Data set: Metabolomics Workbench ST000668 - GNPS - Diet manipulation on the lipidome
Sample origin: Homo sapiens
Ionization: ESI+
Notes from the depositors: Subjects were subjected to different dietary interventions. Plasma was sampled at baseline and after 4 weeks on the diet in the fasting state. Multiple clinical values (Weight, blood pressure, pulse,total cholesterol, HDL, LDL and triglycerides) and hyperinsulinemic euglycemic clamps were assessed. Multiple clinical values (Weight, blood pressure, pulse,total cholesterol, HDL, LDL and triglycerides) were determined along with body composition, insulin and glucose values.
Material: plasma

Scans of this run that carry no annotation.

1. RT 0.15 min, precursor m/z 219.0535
large (over 50%): 195.053, 195.018, 177.041, 158.011, 134.995, 98.975
medium (15 to 50%): 219.057, 200.061, 177.008, 176.020, 116.987
small (up to 15%): 217.077, 203.142, 200.236, 200.140, 200.104, 182.052, 159.032, 155.082, 140.000, 116.997, 71.961, 71.954, 56.979, 56.967, 54.993

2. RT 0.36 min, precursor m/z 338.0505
large (over 50%): 162.111
small (up to 15%): 331.208, 331.046, 261.078, 220.064, 198.095, 181.024, 180.088, 162.087, 162.055, 162.046, 160.035

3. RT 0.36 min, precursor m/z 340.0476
large (over 50%): 162.112
medium (15 to 50%): 176.066
small (up to 15%): 336.208, 258.069, 220.026, 203.044, 198.100, 180.087, 176.039, 176.007, 162.048, 160.033, 132.073

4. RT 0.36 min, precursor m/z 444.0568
large (over 50%): 162.112
medium (15 to 50%): 176.064
small (up to 15%): 340.080, 336.133, 335.908, 331.204, 331.154, 331.050, 313.116, 279.902, 261.078, 244.953, 241.077, 220.070, 220.030, 214.837, 198.108, 198.097, 198.083, 191.041, 180.087, 178.072, 177.031, 176.033, 176.009, 164.028, 162.051, 160.038, 145.043, 140.068, 114.893

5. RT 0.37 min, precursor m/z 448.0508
large (over 50%): 162.112
medium (15 to 50%): 198.081, 176.065, 162.048
small (up to 15%): 444.142, 411.953, 340.072, 331.208, 331.065, 331.046, 311.086, 302.921, 269.024, 245.959, 244.970, 244.956, 220.070, 196.862, 190.003, 187.998, 186.995, 180.086, 176.006, 160.033, 134.020, 119.997

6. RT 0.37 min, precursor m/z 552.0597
large (over 50%): 176.064, 162.112
medium (15 to 50%): 411.970, 338.149, 331.055, 268.993, 244.963, 198.098, 191.043, 176.005, 160.036, 140.070, 136.941, 112.896
small (up to 15%): 443.896, 365.979, 331.187, 305.939, 300.936, 299.024, 278.898, 270.001, 260.922, 246.975, 220.066, 217.098, 210.048, 198.077, 192.039, 176.039, 176.028, 165.965, 164.054, 164.029, 162.047, 114.890

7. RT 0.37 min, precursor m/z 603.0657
large (over 50%): 176.064, 162.112
medium (15 to 50%): 551.934, 506.938, 469.914, 460.856, 460.841, 448.302, 443.881, 433.004, 411.970, 342.939, 331.177, 299.004, 284.976, 284.012, 279.904, 276.902, 270.003, 268.998, 268.832, 262.924, 260.930, 246.950, 244.954, 202.969, 192.041, 186.996, 162.051, 136.937, 116.893, 114.892, 112.896
small (up to 15%): 400.894, 372.035, 307.897

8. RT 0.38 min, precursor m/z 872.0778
large (over 50%): 607.270, 606.909, 604.911, 442.905, 440.905, 284.973, 278.898, 276.901
medium (15 to 50%): 524.908, 522.909, 508.929, 506.934, 464.953, 448.979, 424.935, 300.947, 292.876, 262.923, 260.926, 218.942, 202.969
small (up to 15%): 606.868, 603.224, 508.767, 506.776, 482.899, 458.892, 426.932, 426.763, 382.943, 366.973, 360.966, 316.918, 286.973, 268.995, 136.940

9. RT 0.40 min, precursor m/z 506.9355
large (over 50%): 316.919, 218.942
medium (15 to 50%): 506.937, 458.879, 414.895, 294.874, 278.898, 268.997, 260.925, 234.916
small (up to 15%): 498.898, 466.952, 424.935, 408.956, 376.932, 366.975, 360.954, 351.000, 332.897, 310.848, 302.954, 300.943, 292.868, 284.972, 278.950, 276.901, 268.827, 244.954, 236.911, 220.940, 202.968, 186.994, 138.940, 136.939, 114.893, 112.894

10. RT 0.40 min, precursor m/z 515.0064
large (over 50%): 316.921, 268.998
medium (15 to 50%): 515.006, 506.935, 433.004, 416.897, 414.895, 334.892, 332.895, 318.917, 294.872, 260.927, 236.914, 234.917, 218.942, 186.995, 138.938, 136.939
small (up to 15%): 507.257, 458.881, 432.834, 424.933, 376.932, 351.000, 310.848, 302.943, 300.946, 292.875, 284.974, 278.901, 276.900, 268.832, 244.952, 220.942, 202.971, 112.895

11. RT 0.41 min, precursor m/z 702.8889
large (over 50%): 702.893, 694.987, 694.851, 538.883, 530.979, 318.918, 316.919, 300.947, 292.875, 284.972, 276.901, 218.943
medium (15 to 50%): 620.882, 596.875, 562.927, 522.912, 515.005, 514.871, 498.897, 496.898, 480.929, 464.949, 456.884, 448.978, 440.908, 433.007, 416.893, 398.923, 334.891, 332.893, 268.998, 236.913, 234.917, 220.943, 202.968, 136.941

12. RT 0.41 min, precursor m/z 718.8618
large (over 50%): 718.866, 702.890, 694.991, 620.889, 538.885, 530.983, 456.880, 440.909, 316.920, 300.946, 292.876, 284.973, 276.902
medium (15 to 50%): 694.853, 636.857, 596.876, 594.883, 562.924, 554.857, 546.948, 522.910, 514.873, 498.895, 496.902, 480.923, 464.952, 448.975, 414.901, 382.951, 334.889, 332.895, 318.920, 268.999, 234.917, 218.944, 136.940

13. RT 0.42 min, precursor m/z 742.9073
large (over 50%): 742.909, 726.933, 562.928, 480.927, 464.951, 300.946
medium (15 to 50%): 644.931, 578.901, 546.953, 398.923, 382.950, 316.919, 284.971, 218.942
small (up to 15%): 718.864, 702.888, 694.978, 660.909, 628.956, 620.889, 596.873, 554.855, 538.884, 530.980, 498.898, 496.900, 456.879, 448.979, 414.898, 366.976, 332.893, 292.874, 276.901, 234.917, 202.969, 136.940

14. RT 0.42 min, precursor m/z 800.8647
large (over 50%): 742.906, 562.928, 480.924, 464.950, 316.919, 300.946
medium (15 to 50%): 800.867, 726.936, 644.935, 578.904, 546.955, 398.924, 382.947, 284.973, 234.916, 218.941
small (up to 15%): 718.867, 702.890, 660.909, 636.861, 628.956, 620.893, 596.878, 554.859, 538.884, 522.914, 496.899, 456.878, 448.974, 440.906, 414.894, 366.969, 292.876, 276.902, 202.968, 136.939

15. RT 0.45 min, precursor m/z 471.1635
large (over 50%): 471.162
medium (15 to 50%): 300.946, 284.972
small (up to 15%): 465.268, 465.147, 464.952, 449.283, 449.224, 449.166, 449.150, 449.119, 448.974, 398.923, 393.081, 389.163, 382.949, 367.101, 366.975, 316.920, 292.873, 268.996, 234.917, 218.943, 202.968, 186.995, 136.939

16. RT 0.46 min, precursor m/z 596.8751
large (over 50%): 471.159
medium (15 to 50%): 300.944
small (up to 15%): 581.348, 581.326, 581.183, 580.901, 536.839, 520.864, 498.898, 482.916, 480.918, 471.124, 465.196, 464.948, 416.895, 400.924, 398.926, 382.948, 366.969, 340.877, 334.890, 332.891, 319.098, 318.916, 316.921, 302.945, 284.971, 268.995, 236.914, 234.917, 220.940, 218.942, 176.875, 160.900, 138.937, 136.940

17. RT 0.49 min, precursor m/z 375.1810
large (over 50%): 375.182, 218.943, 136.940
medium (15 to 50%): 317.137, 317.082, 316.922, 295.012, 234.917
small (up to 15%): 317.253, 317.213, 317.190, 317.172, 317.103, 317.052, 295.221, 295.149, 295.130, 295.038, 292.873, 277.227, 277.089, 276.898, 263.228, 257.073, 257.064, 218.249, 214.964, 204.061, 165.071, 160.902, 159.079, 150.982, 135.080, 132.077, 128.961, 112.894

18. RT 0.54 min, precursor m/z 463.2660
large (over 50%): 437.192
medium (15 to 50%): 463.265, 445.233, 415.209
small (up to 15%): 445.302, 442.334, 432.237, 425.304, 418.219, 409.156, 385.938, 281.137, 271.205

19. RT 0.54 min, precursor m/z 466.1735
large (over 50%): 437.193
medium (15 to 50%): 463.265, 449.147, 415.209
small (up to 15%): 461.811, 445.296, 445.232, 442.333, 435.802, 432.234, 425.316, 415.236, 393.086, 337.024, 281.137

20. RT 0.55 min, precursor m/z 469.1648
large (over 50%): 437.193
medium (15 to 50%): 469.161, 463.265, 449.147, 445.236, 393.084
small (up to 15%): 466.277, 466.219, 466.178, 453.142, 445.312, 445.282, 442.336, 435.818, 435.788, 432.236, 427.938, 425.330, 425.308, 418.222, 415.209, 409.165, 387.196, 337.023

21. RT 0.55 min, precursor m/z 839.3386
large (over 50%): 453.167
medium (15 to 50%): 839.341, 425.136
small (up to 15%): 521.310, 437.194

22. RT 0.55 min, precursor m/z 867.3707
large (over 50%): 453.167
medium (15 to 50%): 867.369
small (up to 15%): 839.337, 455.058, 454.881, 454.722, 454.557, 454.411, 454.381, 454.246, 454.059, 451.723, 425.136

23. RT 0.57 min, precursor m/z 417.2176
large (over 50%): 415.211, 119.086
medium (15 to 50%): 120.089
small (up to 15%): 417.219, 413.890, 397.201, 295.122, 281.139, 136.084, 135.081, 133.066, 121.093, 117.069, 115.052

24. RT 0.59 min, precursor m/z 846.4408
large (over 50%): 432.238, 415.211
medium (15 to 50%): 846.441
small (up to 15%): 579.350, 502.316, 430.859, 413.889, 397.201, 295.118, 281.139, 135.081, 119.086

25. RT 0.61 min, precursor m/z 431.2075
large (over 50%): 133.064
medium (15 to 50%): 119.087
small (up to 15%): 415.222, 415.206, 397.205, 397.179, 297.139, 297.133, 279.123, 171.119, 135.079, 133.100, 129.050, 123.080, 120.088, 119.880, 117.071, 53.045

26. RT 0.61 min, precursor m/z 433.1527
large (over 50%): 416.215, 119.086
medium (15 to 50%): 136.084, 135.081, 120.089
small (up to 15%): 415.212, 414.891, 398.205, 296.121, 295.117, 282.142, 281.138, 148.068, 147.065, 133.065, 130.058, 129.055, 111.045, 108.089, 107.086, 91.055, 69.035

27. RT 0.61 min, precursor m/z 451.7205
large (over 50%): 416.214
medium (15 to 50%): 135.080, 120.089, 119.086
small (up to 15%): 433.240, 415.211, 398.210, 296.121, 295.123, 282.141, 281.139, 147.065, 146.103, 136.083, 134.068, 133.063, 129.053, 118.074, 117.071, 116.058, 115.053

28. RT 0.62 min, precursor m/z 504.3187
large (over 50%): 473.262, 460.269, 415.210
small (up to 15%): 504.324, 487.246, 473.338, 460.178, 459.939, 433.251, 433.236, 416.214, 397.196, 295.118, 281.140, 135.080, 119.084, 89.117, 88.125, 88.113

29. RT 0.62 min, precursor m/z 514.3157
large (over 50%): 473.263, 460.268, 415.210
medium (15 to 50%): 514.315
small (up to 15%): 504.369, 504.321, 504.262, 443.224, 416.236, 416.213, 397.205, 281.137, 119.086, 100.111

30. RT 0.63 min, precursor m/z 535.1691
large (over 50%): 473.262, 460.267, 453.167
medium (15 to 50%): 516.331, 514.311, 415.210
small (up to 15%): 535.166, 514.217, 514.182, 504.343, 504.319, 475.168, 473.349, 456.173, 454.139, 451.726, 437.195, 416.217, 397.201, 281.141, 281.129
